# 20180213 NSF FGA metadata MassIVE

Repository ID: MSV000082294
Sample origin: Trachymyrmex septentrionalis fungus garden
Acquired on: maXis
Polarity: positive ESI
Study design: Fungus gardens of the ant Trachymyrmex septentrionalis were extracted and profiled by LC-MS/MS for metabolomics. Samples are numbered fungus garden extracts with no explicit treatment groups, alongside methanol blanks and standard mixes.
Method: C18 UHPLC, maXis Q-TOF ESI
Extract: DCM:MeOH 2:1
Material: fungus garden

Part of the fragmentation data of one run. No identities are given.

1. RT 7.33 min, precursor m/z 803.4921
#m/z (Th)	Int.
107.0898	53
117.0916	62
131.0980	55
184.0792	76
199.0966	54
281.1747	74
299.1898	262
317.1999	346
354.1754	63
466.2806	54
467.2763	49
518.2057	62
519.2288	102
520.2272	84
521.2506	162
523.2200	105
523.4673	52
525.2229	51
562.4468	130
658.3309	51
801.4749	49
803.4927	999

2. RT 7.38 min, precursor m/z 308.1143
#m/z (Th)	Int.
97.0980	29
133.1028	20
135.0158	33
166.9872	99
167.9939	999
168.0363	22
168.9918	99
169.9954	42
292.2174	22
308.1156	267

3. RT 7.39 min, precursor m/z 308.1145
#m/z (Th)	Int.
95.0895	90
114.0983	53
130.0747	58
135.1099	49
136.0183	71
136.1181	78
158.9239	71
161.1274	57
164.1482	48
166.9868	228
167.9960	999
168.9960	188
170.1568	52
175.1174	61
187.1155	62
197.1179	60
226.2164	63
233.2297	74
254.0349	55
255.8639	59
260.2491	92
308.1144	416

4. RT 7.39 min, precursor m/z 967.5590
#m/z (Th)	Int.
131.0870	70
133.0995	62
177.1087	62
321.1776	67
356.2829	53
365.1768	51
379.1794	61
387.0877	74
391.2647	62
402.3463	55
431.2053	51
457.2607	67
482.2604	55
483.2743	79
510.3018	51
567.2860	51
705.6369	100
823.4083	63
827.4993	55
935.1664	54
965.5145	54
967.5612	999

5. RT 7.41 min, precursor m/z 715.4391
#m/z (Th)	Int.
97.0995	46
99.0749	46
129.0663	45
145.0999	57
170.1231	50
206.1272	79
218.1588	49
222.2144	58
263.0894	49
313.2735	58
331.1067	51
335.2026	48
401.2378	60
424.2338	52
507.6864	56
510.0430	50
553.2867	46
575.4932	93
680.3943	56
713.4182	54
713.5001	53
715.4332	999

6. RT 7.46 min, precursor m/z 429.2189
#m/z (Th)	Int.
105.0719	114
106.0727	57
120.0800	73
131.0883	54
147.1213	59
182.1623	57
185.1350	89
189.1226	98
191.1349	63
197.1431	52
202.0773	65
215.1737	58
248.1982	64
263.0828	53
287.0888	60
301.1495	74
304.1659	54
325.9545	52
329.0780	87
413.1561	59
427.3213	65
429.2181	999

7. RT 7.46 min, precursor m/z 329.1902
#m/z (Th)	Int.
105.0712	442
133.0660	28
142.0820	22
173.0942	25
180.0936	31
251.1427	999
252.1460	99
270.2774	137
271.2889	30
327.2260	29

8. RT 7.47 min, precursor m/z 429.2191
#m/z (Th)	Int.
100.1109	99
105.0692	100
117.0724	111
119.0847	121
161.1340	179
168.9751	97
171.1121	95
184.0669	93
185.1338	132
189.0083	102
190.1035	116
246.1305	93
251.0921	112
274.1962	103
295.1105	134
301.0790	119
301.1418	154
389.2442	100
426.3770	97
426.4198	110
427.3057	136
429.2137	999

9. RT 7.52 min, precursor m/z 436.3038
#m/z (Th)	Int.
135.1133	156
155.0847	182
201.1624	153
207.1192	135
235.2092	189
249.1673	160
251.1998	180
259.2400	430
268.0329	156
269.0957	136
269.1923	202
271.1822	122
323.1823	127
324.1798	531
325.1687	120
326.1560	124
326.2120	136
383.0965	124
401.3081	149
420.3032	135
434.3741	604
436.3022	999

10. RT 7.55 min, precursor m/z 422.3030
#m/z (Th)	Int.
105.0723	999
127.0878	350
147.0822	442
149.0203	310
155.0753	428
166.0676	310
167.9928	985
171.0801	293
171.1383	510
181.1268	335
199.0252	371
243.2120	285
260.1992	571
269.2166	325
328.1900	342
363.2498	293
379.2162	567
404.2889	489
405.2958	489
420.2508	392
420.3551	557
422.3031	303

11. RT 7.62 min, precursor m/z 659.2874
#m/z (Th)	Int.
141.0721	28
162.0538	20
175.0793	18
194.1465	19
198.1118	21
211.1457	18
248.2008	17
333.2029	19
338.0186	20
375.1512	18
390.2944	20
427.1717	20
469.1153	18
521.4245	17
534.4948	17
621.4084	18
626.1783	29
639.2950	29
656.4203	17
656.9806	17
657.3728	36
659.2859	999

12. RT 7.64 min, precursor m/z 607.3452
#m/z (Th)	Int.
112.0744	21
117.0713	30
147.0819	13
206.1394	14
234.1532	14
243.0272	17
243.1493	14
274.0816	15
307.2524	15
329.1331	22
351.2950	15
354.2172	27
379.1719	51
380.1672	29
383.2062	17
413.2132	15
431.2685	14
435.1914	58
547.3552	15
565.3655	20
604.8235	17
607.3454	999

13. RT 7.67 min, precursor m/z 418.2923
#m/z (Th)	Int.
105.0744	79
133.1016	84
134.1019	95
147.1203	90
152.1088	156
167.0673	99
195.0824	85
203.1057	80
222.1227	81
225.1283	97
236.1442	77
251.1378	110
261.1321	76
304.1548	74
306.0733	84
306.1799	256
316.0931	87
361.2691	74
364.0920	109
415.4049	98
416.4038	80
418.2874	999

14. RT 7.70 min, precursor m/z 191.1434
#m/z (Th)	Int.
105.0673	111
107.0472	71
107.0863	97
108.0532	76
117.0658	77
119.0872	93
120.0560	86
121.0684	69
131.0508	88
133.0649	121
141.0710	96
143.0699	102
147.0820	122
161.0975	259
162.1018	101
163.1190	249
174.1010	81
175.1106	518
176.0785	128
176.1116	110
191.1446	999

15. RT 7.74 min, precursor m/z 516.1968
#m/z (Th)	Int.
95.0848	53
117.0691	97
123.1214	57
133.0679	51
167.9959	41
213.0796	75
223.1568	39
232.0928	35
239.2393	104
247.1131	61
257.2487	212
258.2418	54
265.1699	43
360.2546	34
365.1883	999
366.1935	206
367.1924	38
413.1925	34
419.1035	36
421.2437	36
475.3176	50
516.1937	938

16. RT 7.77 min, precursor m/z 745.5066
#m/z (Th)	Int.
117.0674	37
131.0527	30
131.0831	42
245.1306	35
291.1954	26
309.2767	72
310.3210	35
311.3157	30
319.0905	29
354.1813	34
365.1811	26
406.3297	34
421.3097	42
433.3115	29
435.2670	41
436.1787	63
437.1768	34
437.3058	36
603.5551	39
743.3607	27
743.4864	27
745.5073	999

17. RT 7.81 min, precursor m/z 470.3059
#m/z (Th)	Int.
105.0678	34
117.0720	56
118.0761	41
119.0867	61
140.1074	72
145.0913	41
167.9939	85
177.0685	31
182.1346	33
195.1107	36
216.1312	33
221.0230	31
223.1096	37
255.2080	36
265.1598	999
266.1621	251
274.1635	31
343.2089	460
344.2087	76
467.3136	36
467.4144	34
468.4428	45

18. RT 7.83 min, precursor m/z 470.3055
#m/z (Th)	Int.
117.0711	92
118.0693	94
148.1196	52
159.1176	62
167.9938	255
168.0849	55
171.0157	65
177.0974	61
221.0932	52
231.1321	65
247.1711	48
250.1288	71
257.2240	63
265.1572	999
266.1637	59
303.2264	93
323.7008	69
343.2074	361
344.2072	138
381.3348	48
408.2940	50
470.3121	91

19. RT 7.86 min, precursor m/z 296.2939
#m/z (Th)	Int.
100.0750	202
102.0934	202
114.0940	175
116.1049	194
120.0902	173
128.1117	216
143.0832	273
144.1346	277
146.1016	177
157.1031	560
159.0778	231
173.1368	264
184.1687	194
185.1401	175
198.1851	179
200.2084	167
225.1451	191
227.1833	194
240.1869	183
256.2624	989
257.2737	167
296.2970	999

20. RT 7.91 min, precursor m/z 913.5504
#m/z (Th)	Int.
101.0615	144
111.0448	128
129.0534	429
147.0654	181
193.1206	196
211.1340	999
212.1364	90
229.1444	785
247.1524	107
311.2172	87
329.2318	251
339.1732	121
357.1473	82
357.1934	129
421.2574	96
439.2690	234
440.2905	104
457.2841	450
458.2830	107
667.4044	85
685.4045	143
913.5460	115

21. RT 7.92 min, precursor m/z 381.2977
#m/z (Th)	Int.
117.0681	192
121.1012	201
145.1691	237
159.1150	227
172.1141	231
174.0876	225
187.1155	229
189.0545	188
189.1622	186
219.1099	237
220.1168	184
228.1824	192
231.1212	180
282.1484	323
285.2921	195
302.2506	346
323.1790	207
336.3323	411
339.2171	180
379.2351	195
379.2988	475
381.2994	999

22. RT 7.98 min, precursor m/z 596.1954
#m/z (Th)	Int.
105.0726	91
117.0698	170
118.0752	73
149.0955	91
175.1122	188
191.1450	748
192.1460	129
215.1496	117
217.1013	76
221.1007	97
223.1472	142
229.1002	123
231.1133	114
269.1502	122
284.2995	104
323.2046	94
383.2169	80
406.0623	90
446.0909	284
540.1276	177
594.3948	75
596.1943	999

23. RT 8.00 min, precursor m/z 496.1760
#m/z (Th)	Int.
117.0705	41
119.0857	999
120.0901	92
121.0933	21
143.0853	35
149.0948	24
167.9924	50
169.9847	32
171.0823	22
236.1172	27
243.8919	31
300.0490	111
315.1759	82
316.1804	31
378.0982	296
379.1024	118
380.0982	37
418.1292	70
420.1328	25
476.2225	25
493.3181	25
496.1777	545

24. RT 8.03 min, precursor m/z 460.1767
#m/z (Th)	Int.
95.0896	44
103.0521	99
105.0696	156
118.0755	43
129.0686	35
195.0796	44
209.1325	229
210.1414	62
215.1453	94
222.1055	127
237.1287	999
238.1314	154
279.1733	71
293.1927	162
294.1918	46
300.0486	63
356.1124	584
357.1146	35
368.1645	40
405.1240	39
458.4694	47
460.1787	138

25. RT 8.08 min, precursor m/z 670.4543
#m/z (Th)	Int.
117.0910	61
138.0597	54
138.1041	52
233.1718	59
286.1367	52
310.3087	444
311.3127	73
332.2944	99
334.3165	47
358.3186	46
362.3432	316
363.2498	306
447.3033	74
505.3499	68
568.2833	51
568.4239	53
575.5074	149
576.5137	69
622.0339	52
667.4442	82
668.4478	73
670.4559	999

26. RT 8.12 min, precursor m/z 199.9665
#m/z (Th)	Int.
108.0065	159
109.0145	120
122.9948	74
123.0131	74
124.9228	86
130.0350	87
132.9557	66
137.9641	94
139.9697	59
159.9480	73
165.9806	635
166.0240	88
166.9859	999
167.9810	90
168.9917	99
169.0383	44
169.9986	43

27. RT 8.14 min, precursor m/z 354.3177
#m/z (Th)	Int.
111.0657	106
121.0980	78
128.1063	199
135.1205	92
142.0812	57
142.1104	65
142.1198	81
145.0992	68
156.1402	76
157.1423	67
163.1148	75
170.1611	102
212.1979	87
228.0425	110
228.2231	58
260.1181	62
280.2355	56
283.1979	61
298.1736	60
310.3111	999
311.3120	218
313.2070	69

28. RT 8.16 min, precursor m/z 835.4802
#m/z (Th)	Int.
104.0701	10
133.1026	22
153.1289	9
171.1172	13
193.0980	10
198.9747	9
212.0979	13
231.1173	9
239.9954	10
265.0856	9
291.1083	9
480.2682	9
607.3064	13
657.5020	10
663.3377	24
664.3322	10
665.3412	10
777.5186	21
802.5598	11
832.5428	11
833.3600	10
835.4799	999

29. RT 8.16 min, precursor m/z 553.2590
#m/z (Th)	Int.
97.1024	275
106.0309	930
137.1011	162
139.0742	384
147.1192	209
149.1318	209
184.0650	165
185.0822	345
197.1310	191
210.2265	166
237.1944	173
294.1437	163
297.2269	514
386.2722	999
396.1707	162
399.1936	176
421.1422	158
491.3426	292
492.3248	185
550.3477	213
551.3557	944
551.6177	190

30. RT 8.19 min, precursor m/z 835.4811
#m/z (Th)	Int.
143.0842	15
158.0831	15
191.9969	13
239.2475	19
257.0872	16
331.1087	14
341.1334	27
343.1484	15
349.2656	13
395.1458	14
432.2748	14
471.2849	16
663.3138	13
663.3455	21
665.3343	13
773.4697	15
801.5139	17
814.4688	14
832.5170	14
832.7349	19
833.5314	20
835.4800	999

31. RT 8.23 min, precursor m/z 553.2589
#m/z (Th)	Int.
107.0828	219
121.1068	179
125.0224	170
139.0652	201
147.1218	168
149.0604	248
161.1268	175
167.0667	324
184.0710	179
185.0789	245
191.1466	196
193.0514	288
195.0642	196
221.0423	270
245.2280	255
284.1552	184
297.2187	274
315.1111	201
386.2780	579
387.2845	225
551.3548	999
551.6318	309

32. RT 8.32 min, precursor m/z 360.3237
#m/z (Th)	Int.
135.0650	161
168.1337	103
175.1469	284
177.9158	115
195.1172	159
200.1488	120
203.1041	111
205.0555	108
210.1364	136
215.1749	103
225.1628	130
229.1963	117
231.1101	122
235.1487	272
245.1327	112
247.1521	105
251.1796	181
259.2303	111
280.2596	153
317.2264	100
358.3181	250
360.3278	999

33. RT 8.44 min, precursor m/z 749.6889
#m/z (Th)	Int.
301.1401	167
302.1424	30
360.3208	31
364.3590	116
386.3387	334
387.3425	149
388.3520	83
410.3410	34
413.2657	999
414.2684	296
415.2766	67
706.5027	31

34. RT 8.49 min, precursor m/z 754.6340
#m/z (Th)	Int.
114.0917	31
149.0241	409
167.0371	85
275.1042	29
282.2794	47
364.3146	54
364.3574	999
365.1340	34
365.3612	229
366.3597	49
387.3370	35
388.3531	138
389.3615	53
391.2973	92
391.3727	31
393.3217	118
395.3289	44
405.3166	39
413.2720	57
457.2434	27
751.4628	68
752.4589	63

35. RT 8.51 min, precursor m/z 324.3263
#m/z (Th)	Int.
119.0706	62
157.0836	64
165.9753	57
167.9981	221
168.9754	66
168.9921	71
173.1775	63
181.0967	74
185.1321	90
186.1258	66
197.1409	75
198.1817	68
199.1455	66
201.0493	64
209.1075	63
214.0597	51
219.2101	61
221.8956	56
242.1964	58
255.1993	57
282.3148	62
324.3265	999

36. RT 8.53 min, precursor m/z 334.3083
#m/z (Th)	Int.
100.0682	129
105.0683	95
109.1005	108
111.1212	136
129.0856	173
142.0095	102
163.1487	79
164.8753	108
167.9946	999
168.0523	63
170.0904	129
224.1305	129
255.8747	120
291.9123	85
332.2308	110
334.3092	148

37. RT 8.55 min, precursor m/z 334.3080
#m/z (Th)	Int.
135.0187	151
135.0754	111
145.1021	143
152.1519	115
155.0866	253
157.0986	87
167.9946	999
168.9924	197
169.0762	124
170.0924	157
171.1032	163
209.1329	144
224.1199	182
248.0953	77
250.1607	84
251.1104	122
251.1531	99
255.1354	114
256.2649	128
277.1548	102
279.8252	77
332.2126	87

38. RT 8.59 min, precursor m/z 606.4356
#m/z (Th)	Int.
189.1293	119
190.1239	209
191.1313	112
216.1376	162
217.1207	260
234.1540	138
235.1314	274
258.1489	537
276.1607	999
277.1702	147
294.1687	197
295.2071	240
305.1561	155
322.1649	608
336.1825	563
364.1770	294
382.1905	152
383.1820	115
434.2988	309
435.2897	122
494.3088	171
606.4406	455

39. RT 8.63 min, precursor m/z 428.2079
#m/z (Th)	Int.
95.0861	369
109.0991	152
121.0640	138
123.0850	150
123.1156	165
135.1179	243
149.0964	165
150.1003	129
157.1028	131
159.1240	125
167.9960	273
173.1343	213
175.1141	328
191.1445	727
253.1947	215
260.0157	436
316.0822	788
317.0835	349
372.1424	622
379.3422	127
411.3606	293
428.2111	999

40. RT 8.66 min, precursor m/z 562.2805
#m/z (Th)	Int.
189.1278	81
191.1429	28
231.1745	38
233.1537	67
247.2063	999
248.2105	168
249.2129	22
339.2347	20
356.1139	93
395.2980	46
506.2206	34
562.2823	192

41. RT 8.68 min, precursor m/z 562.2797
#m/z (Th)	Int.
116.0694	30
145.1095	24
177.1698	39
189.1253	92
189.1698	36
191.1405	73
218.1218	30
231.1750	55
233.1522	118
247.2044	999
248.2084	222
249.2094	31
251.0430	47
339.2383	59
356.1108	123
377.1897	39
378.1835	29
381.2812	35
395.2897	81
506.1993	25
560.4807	25
562.2768	155

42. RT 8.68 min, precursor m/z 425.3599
#m/z (Th)	Int.
116.1007	59
118.0710	55
121.1009	50
123.1152	56
154.0836	54
157.1019	54
175.0486	46
179.1792	50
191.1476	103
195.1749	54
215.1400	51
217.1202	47
229.1550	66
261.1679	84
267.0858	48
272.1754	59
277.2325	52
311.2170	49
316.0837	47
398.1782	58
423.3879	90
425.3615	999

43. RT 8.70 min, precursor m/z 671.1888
#m/z (Th)	Int.
175.1099	120
191.1424	219
192.1429	46
225.0397	35
238.1490	35
281.1565	46
299.0667	41
300.0627	53
330.1049	83
343.0210	50
356.0710	44
356.1146	52
357.1213	35
360.0263	95
361.0261	55
382.2226	49
448.1423	56
480.3436	34
504.2031	999
505.2048	321
506.2079	71
507.1994	37

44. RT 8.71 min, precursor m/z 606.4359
#m/z (Th)	Int.
175.1078	59
176.1104	77
189.1275	46
207.1328	40
214.1310	36
216.1350	53
217.1223	61
219.1423	54
235.1403	37
258.1502	64
262.1471	53
276.1583	208
277.1621	78
295.2096	42
304.1506	254
305.1502	90
322.1639	999
323.1646	136
434.2899	188
488.4156	44
547.4295	38
592.2955	45

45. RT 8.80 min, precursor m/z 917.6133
#m/z (Th)	Int.
219.1748	102
259.1717	104
366.3722	78
415.1742	999
416.1788	352
417.1865	72
471.2358	655
472.2373	180
473.2353	74
527.2988	877
528.3008	207
563.2281	177
581.2380	377
582.2424	165
619.2820	122
620.3093	87
637.3024	152
638.3093	66
675.3573	186
693.3691	70
731.4144	161
732.4160	106

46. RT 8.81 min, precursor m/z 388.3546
#m/z (Th)	Int.
119.0807	168
167.9966	102
171.1111	94
186.1381	109
199.1241	70
211.1581	130
237.1660	79
239.1800	126
248.1519	132
261.1585	89
263.1782	120
275.2030	117
304.1733	999
305.1760	547
305.2614	87
306.1645	71
307.1675	117
319.2030	94
386.0937	77
386.2489	864
386.3302	82
388.3525	576

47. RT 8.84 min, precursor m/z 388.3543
#m/z (Th)	Int.
95.0857	130
107.0847	103
109.0993	182
127.9976	72
147.1139	80
149.0260	140
166.9852	78
199.1501	88
203.9572	78
207.1168	111
219.1119	78
221.1328	105
225.2092	89
227.1782	78
278.2074	74
304.1733	999
305.1753	209
306.1793	145
386.1510	133
386.2535	140
386.3324	74
388.3538	759

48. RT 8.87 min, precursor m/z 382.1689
#m/z (Th)	Int.
165.9784	260
166.9866	195
167.9748	32
199.9662	999
200.9707	93
201.9642	79

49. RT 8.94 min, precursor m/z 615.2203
#m/z (Th)	Int.
167.9943	999
168.9957	44
169.0872	22
169.9893	77
448.2335	441
449.2374	117
450.2391	44

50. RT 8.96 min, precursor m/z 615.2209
#m/z (Th)	Int.
105.0706	26
124.0231	30
167.9933	999
168.9964	198
169.9895	68
181.1578	24
189.1641	45
263.2398	33
280.2605	33
334.9500	20
448.2308	414
449.2312	75
450.2358	49
613.3484	22

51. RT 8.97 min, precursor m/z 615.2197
#m/z (Th)	Int.
97.1041	28
161.1339	25
167.9940	999
168.9970	55
169.9900	135
170.0178	21
448.2357	341
449.2411	120
450.2337	76

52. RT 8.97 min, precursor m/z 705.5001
#m/z (Th)	Int.
135.0287	146
165.1655	138
179.0372	164
191.1333	188
213.0847	143
217.0511	151
231.1162	218
244.1321	221
298.3525	180
327.0804	436
338.3361	196
346.2025	135
445.2581	155
453.2191	786
454.2333	289
475.2399	192
579.3577	924
580.3660	323
646.4695	140
647.4553	136
702.4734	210
705.4946	999

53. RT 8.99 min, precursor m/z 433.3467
#m/z (Th)	Int.
95.0830	92
109.0980	87
123.1185	174
124.1203	88
143.0895	122
149.1364	96
156.0875	114
160.1211	92
161.1339	99
163.0567	162
175.0555	89
177.1686	142
203.1784	108
218.2029	115
224.1500	427
267.2006	247
273.2621	91
293.2382	97
383.3668	147
414.3222	116
431.3330	446
433.3489	999

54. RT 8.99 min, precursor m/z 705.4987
#m/z (Th)	Int.
97.1046	132
124.0922	150
129.0758	140
136.0577	154
167.1416	133
245.1414	144
308.2912	223
327.0797	999
328.0823	146
362.1304	126
362.3468	131
366.3714	309
453.2162	494
454.2342	194
539.3546	126
579.3563	463
580.3642	400
581.3705	225
646.4613	144
702.5174	153
703.5263	125
705.5071	648

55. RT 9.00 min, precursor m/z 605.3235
#m/z (Th)	Int.
98.9864	48
109.1030	44
149.1341	75
160.1225	44
167.9899	49
170.9702	999
171.9768	44
172.9660	120
178.0937	44
181.0436	303
194.9269	81
206.1277	51
213.0174	257
235.1211	45
255.0639	56
337.2309	48
391.2511	68
405.1908	50
491.3235	47
603.3422	44
603.4106	94
603.5548	51

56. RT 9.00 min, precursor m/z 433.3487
#m/z (Th)	Int.
98.9843	455
121.1075	153
145.1018	336
150.1364	214
159.1137	198
163.0589	189
165.0829	182
167.9942	258
177.1706	166
178.1694	185
191.0951	155
191.1752	161
203.1788	169
206.2035	164
212.1487	192
215.1793	153
221.1875	161
265.2115	198
289.2840	244
314.2482	169
381.0530	172
431.3338	999

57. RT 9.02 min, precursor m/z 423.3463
#m/z (Th)	Int.
95.0877	150
109.1003	165
110.1002	133
111.1173	130
116.0717	175
123.1205	140
137.1298	130
148.0804	140
167.9955	126
181.1047	257
193.1982	139
201.1670	231
203.1803	170
204.1753	163
213.1712	163
217.1994	131
289.2952	141
303.1339	143
311.3093	153
421.1989	153
421.3533	274
423.3462	999

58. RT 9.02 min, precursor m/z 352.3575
#m/z (Th)	Int.
104.0458	9
121.0581	12
123.1188	12
130.1214	10
130.1483	27
156.1363	20
167.9957	97
168.9954	32
169.9897	20
171.1564	10
185.1300	16
215.1395	11
242.2484	12
265.1639	9
270.2808	34
271.2799	10
282.1253	9
298.3123	26
299.3232	18
336.1683	13
350.2046	14
352.3559	999

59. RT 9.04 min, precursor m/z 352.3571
#m/z (Th)	Int.
106.0777	126
109.0065	78
126.0950	120
165.9730	78
167.9928	845
169.9903	321
225.1187	73
237.1597	73
270.2833	363
271.2864	235
287.7533	34
297.1222	96
297.3353	96
298.2978	142
335.1775	69
350.1939	121
352.3574	999

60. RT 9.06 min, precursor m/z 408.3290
#m/z (Th)	Int.
95.0901	303
103.0533	196
107.0888	282
111.1129	283
123.1104	264
124.0894	155
136.0306	125
137.0415	999
137.1316	149
153.0323	271
163.1421	141
167.1479	138
175.1120	198
213.1572	164
296.2409	147
345.3591	125
357.3513	160
377.2380	130
405.3608	149
405.3958	209
406.3143	188
408.3330	348

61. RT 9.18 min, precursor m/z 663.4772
#m/z (Th)	Int.
109.0991	680
123.1123	286
159.1142	365
179.1077	293
199.0728	268
225.0986	387
227.1063	370
251.1106	764
257.2288	999
258.2235	315
278.1483	292
303.2349	567
316.1893	370
319.1678	574
324.1508	505
335.2044	268
346.2697	262
363.3336	268
440.2251	330
508.3708	299
552.3641	880
553.3518	445

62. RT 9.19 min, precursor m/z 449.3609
#m/z (Th)	Int.
95.0904	167
123.1161	99
125.1406	138
137.1292	151
147.1180	118
167.9967	246
191.1793	97
196.2104	111
202.1723	112
210.0957	97
222.2334	97
229.1990	117
240.2791	106
248.1558	116
281.2180	122
320.0476	122
326.2638	105
355.2857	125
366.3686	118
397.3840	100
447.3567	752
449.3636	999

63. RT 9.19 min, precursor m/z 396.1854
#m/z (Th)	Int.
130.1554	24
134.0988	42
145.0943	58
165.9782	141
166.9858	126
167.9854	23
177.1677	24
185.0998	22
199.9662	999
200.9666	97
201.9622	104
202.1652	28
204.1384	24
211.1447	32
225.1631	23
228.2357	28
256.2628	53
312.3349	77
354.3818	24
393.3517	38
394.3383	51
394.4042	69
